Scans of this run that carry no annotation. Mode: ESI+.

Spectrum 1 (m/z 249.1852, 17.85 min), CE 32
55.054(1.9)
113.945(2.2)
146.975(5.2)
227.953(5.8)
233.156(9.2)
249.186(100.0)

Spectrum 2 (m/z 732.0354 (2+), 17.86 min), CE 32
104.107(12.7)
184.073(100.0)
264.268(10.4)
471.784(8.3)
472.284(9.5)
502.497(8.0)
520.509(10.9)
521.265(20.2)
522.264(13.0)
732.037(29.5)

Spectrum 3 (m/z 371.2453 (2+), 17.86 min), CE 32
86.096(15.8)
184.073(100.0)
202.873(8.9)
264.266(8.6)
293.153(18.2)
304.942(16.7)
311.294(20.5)
312.297(7.1)
322.953(10.4)
362.260(15.2)

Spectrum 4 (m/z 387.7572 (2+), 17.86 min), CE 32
86.096(13.9)
184.073(100.0)
259.001(12.0)
264.268(6.8)
293.152(22.6)
293.653(7.7)
294.156(13.2)
371.248(24.9)
371.746(41.0)
372.245(16.5)

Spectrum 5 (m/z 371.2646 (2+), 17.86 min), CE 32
86.096(14.7)
184.073(100.0)
202.873(8.3)
264.268(7.4)
293.151(19.1)
304.941(13.0)
312.299(7.0)
322.952(13.9)
362.260(14.8)
371.262(32.7)

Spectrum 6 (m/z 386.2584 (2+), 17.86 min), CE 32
86.097(11.4)
93.070(8.5)
184.074(25.8)
256.003(43.7)
264.270(11.9)
369.751(10.3)
370.245(100.0)
370.746(35.4)
386.258(15.1)
434.173(9.2)

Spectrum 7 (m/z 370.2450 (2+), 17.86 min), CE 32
86.096(10.5)
184.073(47.0)
202.874(10.0)
256.003(37.7)
264.271(8.6)
304.940(14.4)
311.294(100.0)
322.954(18.2)
370.246(88.4)
434.176(7.9)

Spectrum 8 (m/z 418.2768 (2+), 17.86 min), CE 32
86.097(35.4)
125.000(13.4)
184.073(100.0)
293.153(11.5)
357.149(20.3)
370.747(13.5)
371.246(28.8)
371.747(30.2)
372.250(11.9)
478.330(59.3)

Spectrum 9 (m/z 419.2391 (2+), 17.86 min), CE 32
86.096(52.7)
125.000(19.8)
163.015(20.0)
184.073(100.0)
360.146(9.1)
371.745(29.2)
372.245(18.7)
380.753(11.5)
478.329(90.7)
479.334(16.8)

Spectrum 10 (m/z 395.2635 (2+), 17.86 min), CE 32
86.097(9.4)
184.074(26.5)
256.003(34.2)
264.270(8.3)
369.749(17.2)
370.246(100.0)
370.747(32.8)
379.251(9.5)
386.258(11.6)
434.175(9.6)

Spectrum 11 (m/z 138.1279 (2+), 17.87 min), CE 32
62.936(9.6)
93.069(5.8)
95.933(9.4)
96.941(5.6)
107.945(12.9)
108.941(22.0)
109.960(6.3)
110.957(12.1)
121.101(33.1)
138.128(100.0)

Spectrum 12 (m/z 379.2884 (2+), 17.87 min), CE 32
86.097(21.8)
104.107(19.6)
184.074(37.0)
256.004(52.1)
363.278(27.3)
369.748(25.8)
370.245(100.0)
370.747(42.5)
372.283(21.2)
434.174(19.4)

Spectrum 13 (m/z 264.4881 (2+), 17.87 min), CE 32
146.975(20.9)
220.446(19.8)
227.452(100.0)
227.951(33.0)
234.459(37.3)
234.962(17.2)
236.458(50.9)
236.956(18.6)
243.465(21.0)
289.916(13.7)

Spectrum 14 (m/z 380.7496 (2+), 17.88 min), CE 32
86.097(11.8)
100.112(7.8)
184.074(100.0)
259.003(16.8)
293.156(13.1)
302.786(9.9)
371.247(20.5)
371.749(29.3)
372.249(22.2)
380.753(8.8)

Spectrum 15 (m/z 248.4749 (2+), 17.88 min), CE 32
146.975(27.9)
159.065(49.1)
188.023(36.0)
220.445(36.8)
227.451(100.0)
227.954(22.5)
229.449(20.7)
234.030(22.0)
236.458(33.3)
302.774(22.5)

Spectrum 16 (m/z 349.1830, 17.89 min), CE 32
200.879(4.0)
216.874(3.5)
217.880(1.0)
218.889(4.0)
272.982(4.3)
302.947(5.0)
320.959(6.2)
349.183(100.0)

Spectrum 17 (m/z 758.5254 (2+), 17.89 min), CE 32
125.000(6.9)
184.074(100.0)
185.077(20.3)
186.078(6.0)

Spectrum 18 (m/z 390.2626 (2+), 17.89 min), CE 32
86.096(52.5)
93.072(29.9)
99.043(37.6)
119.084(31.9)
184.073(100.0)
282.938(85.1)
300.946(55.8)
376.921(72.0)

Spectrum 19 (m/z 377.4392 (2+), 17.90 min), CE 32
278.942(29.5)
296.951(35.3)
298.951(16.1)
316.959(17.9)
340.402(24.5)
340.904(19.0)
349.408(100.0)
349.907(46.9)
356.419(28.9)
358.413(24.0)

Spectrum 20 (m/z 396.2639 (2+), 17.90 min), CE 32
86.097(13.1)
184.073(100.0)
259.001(10.2)
293.152(18.5)
293.656(7.0)
294.159(12.3)
370.744(18.1)
371.246(37.7)
371.745(50.3)
380.749(12.9)

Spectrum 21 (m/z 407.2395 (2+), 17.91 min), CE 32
86.096(59.2)
125.000(21.8)
163.015(25.9)
184.074(58.5)
190.004(12.9)
336.149(30.0)
476.315(19.9)
478.328(100.0)
479.336(19.0)
500.318(15.0)

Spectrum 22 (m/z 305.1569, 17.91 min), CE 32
67.935(12.7)
201.865(14.9)
202.873(36.4)
203.880(11.5)
218.868(44.0)
219.875(15.9)
220.884(54.8)
234.899(8.9)
290.963(16.0)
305.158(100.0)

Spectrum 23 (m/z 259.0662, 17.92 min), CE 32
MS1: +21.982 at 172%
167.020(10.5)
185.029(30.8)
197.030(14.3)
201.025(6.8)
201.866(8.1)
215.040(100.0)
218.868(18.2)
219.877(17.2)
227.049(9.7)
245.051(98.7)

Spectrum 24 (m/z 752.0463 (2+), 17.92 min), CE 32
146.982(78.6)
184.074(100.0)
542.492(16.9)
568.504(36.2)
569.480(71.0)
666.484(22.0)
692.501(28.5)
693.478(70.4)
725.561(20.9)
778.534(20.0)

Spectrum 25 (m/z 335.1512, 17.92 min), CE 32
170.996(39.8)
174.991(55.2)
185.011(55.1)
189.005(87.8)
203.023(46.6)
218.889(35.9)
225.042(52.0)
239.059(34.1)
303.143(57.2)
333.150(100.0)

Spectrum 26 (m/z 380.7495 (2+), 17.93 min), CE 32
86.096(15.6)
100.112(100.0)
184.074(72.5)
221.152(10.9)
235.026(12.4)
259.003(12.9)
301.145(15.3)
371.247(11.2)
371.741(18.2)
478.337(12.3)

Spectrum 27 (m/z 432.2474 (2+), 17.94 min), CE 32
86.096(60.1)
125.000(21.4)
163.014(16.9)
184.074(81.4)
338.165(15.5)
362.165(17.2)
443.256(11.1)
502.330(100.0)
503.328(17.8)
526.334(28.1)

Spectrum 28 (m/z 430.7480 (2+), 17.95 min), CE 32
86.096(76.7)
125.001(20.7)
165.091(31.1)
184.074(26.8)
311.295(57.2)
335.167(48.4)
359.166(71.0)
502.327(100.0)
503.331(24.1)
526.330(47.1)

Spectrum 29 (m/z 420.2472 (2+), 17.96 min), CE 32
86.097(45.1)
125.000(15.0)
163.016(16.0)
171.993(10.9)
184.074(56.3)
190.002(10.0)
337.171(14.3)
338.164(49.0)
502.329(100.0)
503.333(21.3)

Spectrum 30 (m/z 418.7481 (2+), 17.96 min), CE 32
86.097(34.4)
125.000(10.7)
163.015(13.2)
184.074(12.3)
333.152(18.9)
334.169(25.9)
335.167(100.0)
336.169(13.2)
502.329(83.0)
503.331(17.6)

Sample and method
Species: Homo sapiens
MS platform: Thermo Q Exactive HF-X Orbitrap
Study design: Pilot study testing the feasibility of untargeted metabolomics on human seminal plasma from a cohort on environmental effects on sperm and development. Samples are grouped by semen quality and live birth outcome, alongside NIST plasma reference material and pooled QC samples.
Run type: standard
Material: NIST SRM 1950 blood plasma
Run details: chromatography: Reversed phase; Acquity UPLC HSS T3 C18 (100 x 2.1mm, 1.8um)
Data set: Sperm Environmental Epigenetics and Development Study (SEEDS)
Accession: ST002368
